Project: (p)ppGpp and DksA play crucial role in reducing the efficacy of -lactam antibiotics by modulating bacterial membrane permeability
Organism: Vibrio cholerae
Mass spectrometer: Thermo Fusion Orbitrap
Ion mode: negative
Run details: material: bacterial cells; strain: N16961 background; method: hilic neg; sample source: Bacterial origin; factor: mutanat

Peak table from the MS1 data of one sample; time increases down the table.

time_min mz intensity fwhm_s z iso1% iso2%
2.98 357.0012 5.6e4 7 - - -
2.98 189.0404 4.7e4 11 - - -
2.98 327.0947 4.5e4 7 - - -
2.98 187.1087 4.3e4 7 - - -
2.98 144.0665 4.1e4 7 - - -
2.98 165.0226 4.0e4 9 - - -
2.98 229.0831 3.8e4 7 - - -
2.98 154.9655 3.5e4 7 - - -
2.98 244.1304 3.3e4 7 - - -
2.98 191.0561 2.8e4 12 - - -
2.98 292.1305 2.7e4 7 - - -
2.98 171.0661 2.5e4 11 - - -
2.98 219.9786 2.5e4 7 - - -
2.98 163.0611 2.5e4 12 - - -
2.98 225.0882 1.9e4 7 - - -
2.98 185.9939 1.9e4 7 - - -
2.98 111.0086 1.8e4 9 - - -
2.98 221.0456 1.8e4 9 - - -
2.98 173.0455 1.5e4 9 - - -
2.98 259.0396 1.5e4 7 - - -
2.98 145.0141 1.3e4 9 - - -
2.98 158.0458 1.2e4 9 - - -
2.98 275.0177 1.2e4 11 - - -
2.98 393.0442 1.2e4 7 - - -
2.98 328.1881 1.2e4 9 - - -
2.98 199.9693 1.0e4 7 - - -
2.98 143.0349 1.0e4 20 - - -
2.98 231.1238 9.9e3 9 - - -
2.98 156.0665 9.5e3 21 - - -
2.98 345.1782 9.2e3 7 - - -
2.98 262.0934 8.5e3 7 - - -
2.98 136.0402 6.1e3 85 - - -
3.01 370.2349 4.8e4 7 - - -
3.01 323.0886 3.9e4 5 - - -
3.01 175.0724 3.5e4 9 - - -
3.01 141.0556 2.5e4 9 - - -
3.01 304.1516 2.1e4 7 - - -
3.01 392.1830 2.1e4 9 - - -
3.01 159.0298 2.0e4 16 - - -
3.01 243.1351 1.7e4 7 - - -
3.01 358.1986 1.7e4 7 - - -
3.01 207.0511 1.4e4 16 - - -
3.01 175.0611 1.1e4 27 - - -
3.01 132.0665 1.1e4 7 - - -
3.01 127.0763 1.0e4 21 - - -
3.01 179.0560 9.3e3 12 - - -
3.01 326.9031 8.6e3 14 - - -
3.01 296.1002 7.2e3 12 - - -
3.01 95.0249 6.1e3 131 - - -
3.04 356.8511 3.6e4 5 - - -
3.04 185.0568 3.3e4 9 - - -
3.04 103.0035 3.3e4 30 - - -
3.04 284.9158 3.2e4 7 - - -
3.04 266.9445 1.8e4 7 - - -
3.04 356.2194 1.6e4 7 - - -
3.04 135.0451 1.5e4 167 - - -
3.04 165.0406 1.4e4 18 - - -
3.04 474.7679 7.3e3 12 - - -
3.04 508.6549 7.3e3 7 - - -
3.04 201.0405 6.9e3 9 - - -
3.04 223.0824 5.4e3 30 - - -
3.07 173.0567 4.9e4 9 - - -
3.07 213.9850 3.0e4 9 - - -
3.07 277.9922 2.3e4 18 - - -
3.07 83.0500 1.8e4 9 - - -
3.07 234.9992 1.8e4 18 - - -
3.07 191.1077 1.8e4 165 - - -
3.07 166.0509 1.6e4 185 - - -
3.07 375.1312 1.6e4 34 - - -
3.07 262.0183 1.6e4 14 - - -
3.07 467.2441 1.5e4 133 - - -
3.07 400.8357 9.9e3 18 - - -
3.07 213.1860 9.0e3 89 - - -
3.07 348.9253 8.4e3 41 - - -
3.07 435.1523 8.3e3 12 - - -
3.07 111.0328 8.0e3 11 - - -
3.07 372.2141 7.9e3 9 - - -
3.07 114.9801 7.4e3 9 - - -
3.07 276.9659 6.7e3 11 - - -
3.07 227.0050 6.5e3 73 - - -
3.10 293.1759 5.1e4 186 - - -
3.10 247.1705 4.7e4 174 1 19 -
3.10 241.2174 3.0e4 167 - - -
3.10 297.1532 3.0e4 99 - - -
3.10 141.9237 2.9e4 138 - - -
3.10 98.9667 2.9e4 14 - - -
3.10 632.4222 1.6e4 35 - - -
3.10 329.1527 1.4e4 39 - - -
3.10 173.0931 1.2e4 9 - - -
3.10 126.0171 1.1e4 135 - - -
3.10 255.0889 9.8e3 18 - - -
3.10 96.0089 9.0e3 168 - - -
3.10 141.0920 8.1e3 67 - - -
3.10 93.0344 8.0e3 14 - - -
3.10 406.9495 7.9e3 124 - - -
3.10 382.8864 7.6e3 163 - - -
3.10 372.9885 7.0e3 158 - - -
3.10 293.0032 6.9e3 85 - - -
3.10 158.9390 6.2e3 50 - - -
3.10 500.6585 5.9e3 7 - - -
